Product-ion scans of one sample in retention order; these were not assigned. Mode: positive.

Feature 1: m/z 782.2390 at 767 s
177.1250:37 215.1533:39 389.2498:53 409.3195:38 438.3072:59 467.3079:100 467.8260:59 496.8479:54 554.8879:66 563.3946:55 621.4448:66 641.9416:38 679.4748:41 763.0308:37

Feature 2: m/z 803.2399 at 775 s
215.1569:13 274.1826:13 409.7773:12 467.8146:17 496.8292:15 497.3497:19 583.4009:23 612.9351:13 632.9501:14 641.4559:12 717.9878:13 744.4675:14 784.2252:12 803.2343:100

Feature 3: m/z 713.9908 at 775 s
180.9925:28 244.1503:35 341.2103:29 360.7236:28 374.2349:39 422.1390:28 437.2870:28 513.3370:28 541.7997:29 545.3918:30 677.9866:29 710.7668:34 711.4429:69 713.9881:100

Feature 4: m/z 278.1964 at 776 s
91.0557:30 105.0733:45 115.0561:29 117.0721:47 155.0889:31 178.0817:38 179.0892:30 191.0894:100 192.0954:36 204.0964:34 205.1063:64 218.1135:57 233.1362:50 278.1959:38

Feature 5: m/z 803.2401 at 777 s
87.0440:9 186.1287:7 248.1769:9 267.1834:9 429.1729:11 430.3062:7 438.2936:11 447.2954:7 525.3613:7 525.8602:8 563.3698:13 583.9094:12 700.4901:7 803.2352:100

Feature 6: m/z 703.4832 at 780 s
90.9767:27 158.9656:35 163.0066:35 290.1832:22 294.9367:23 426.9471:23 438.2929:24 453.8235:22 508.6715:21 519.3441:25 590.3922:22 627.4382:22 628.4408:22 703.4875:100

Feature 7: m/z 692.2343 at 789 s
231.1635:20 380.2473:25 430.9459:20 431.2761:24 434.9458:20 445.2928:25 460.3180:20 468.3070:21 474.9772:23 475.8441:20 519.3362:40 612.4305:29 655.9624:20 692.2306:100

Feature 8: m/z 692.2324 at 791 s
209.1338:23 217.0471:20 230.1190:20 329.1209:19 409.2501:22 412.2726:19 454.6505:27 457.2271:20 586.0643:21 606.4320:20 609.4220:20 642.9435:27 667.4572:23 692.2298:100

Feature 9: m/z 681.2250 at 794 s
185.1052:20 219.0345:19 309.9969:19 380.7646:19 381.2429:22 383.2591:19 395.7588:20 405.2712:18 444.2954:31 527.3591:18 619.4055:18 677.0045:18 678.1481:21 681.2239:100

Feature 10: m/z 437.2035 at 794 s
152.1477:13 158.9658:14 162.9101:11 167.0980:13 185.0376:12 199.0356:13 221.0072:19 309.1386:15 352.0551:12 389.1269:12 420.3036:12 421.1192:14 435.3354:15 437.2026:100

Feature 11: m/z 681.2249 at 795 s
90.9826:30 235.1613:22 327.2624:22 453.8113:21 458.9884:21 460.2158:23 467.3396:20 497.3393:20 506.6840:24 542.7074:22 547.1113:20 584.3903:20 677.6662:24 681.2285:100

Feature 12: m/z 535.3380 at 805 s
142.9462:10 184.9835:10 185.0973:10 193.0128:10 204.0679:11 213.0538:11 301.9922:12 303.0157:12 355.2294:11 355.2728:10 395.0990:11 398.1793:10 399.2550:11 535.3376:100

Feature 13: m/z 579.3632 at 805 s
175.0065:14 222.1527:12 223.0841:11 277.0679:12 311.1205:11 333.0098:12 349.1669:12 373.2460:27 381.1685:14 399.0582:12 488.1966:13 577.3665:18 577.4343:18 579.3616:100

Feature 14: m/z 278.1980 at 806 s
91.0555:28 105.0713:67 117.0722:61 155.0888:30 179.0889:36 191.0894:100 192.0981:28 203.0910:59 204.0977:47 205.1077:74 217.1077:31 218.1157:71 233.1387:84 278.1967:49

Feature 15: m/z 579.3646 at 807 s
90.9810:12 175.0388:8 255.0807:11 277.1047:8 278.1978:11 288.1565:8 314.1733:9 323.0585:8 327.2333:11 332.9666:8 373.2440:11 443.1399:9 511.1614:8 579.3663:100

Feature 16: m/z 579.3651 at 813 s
183.0987:10 221.0165:9 233.0116:10 255.0616:8 325.1521:8 327.2347:12 338.1192:9 343.2261:9 399.1322:8 528.8311:9 539.4073:11 576.4164:13 577.2438:8 579.3642:100

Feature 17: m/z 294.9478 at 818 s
99.9766:8 115.9665:100 116.9720:7 117.9617:67 118.9678:9 119.9604:14 133.9783:14 149.1076:9 151.9496:9 158.9689:7 170.9989:9 178.0793:8 211.9542:13 250.1205:9

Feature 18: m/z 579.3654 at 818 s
107.9763:10 155.0406:9 192.9470:10 231.1040:9 233.0392:9 309.1270:11 327.2356:18 355.2639:9 373.0969:9 374.2498:11 510.3037:10 533.3426:9 577.4165:11 579.3696:100

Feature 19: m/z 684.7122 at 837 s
137.1066:13 191.0631:13 255.0517:14 312.9330:16 347.2047:14 438.2894:15 460.2904:13 467.3288:16 496.3145:13 525.8637:13 620.1550:13 680.9777:14 681.9628:18 684.7089:100

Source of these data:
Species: Mus musculus
Instrument: maXis
This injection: treatment stage: Treatment; time: day of treatment: d4; method: C18 reverse phase, positive ESI LC-MS/MS; treatment: GOS in drinking water; material: feces
Keywords: Metabolomics
Accession: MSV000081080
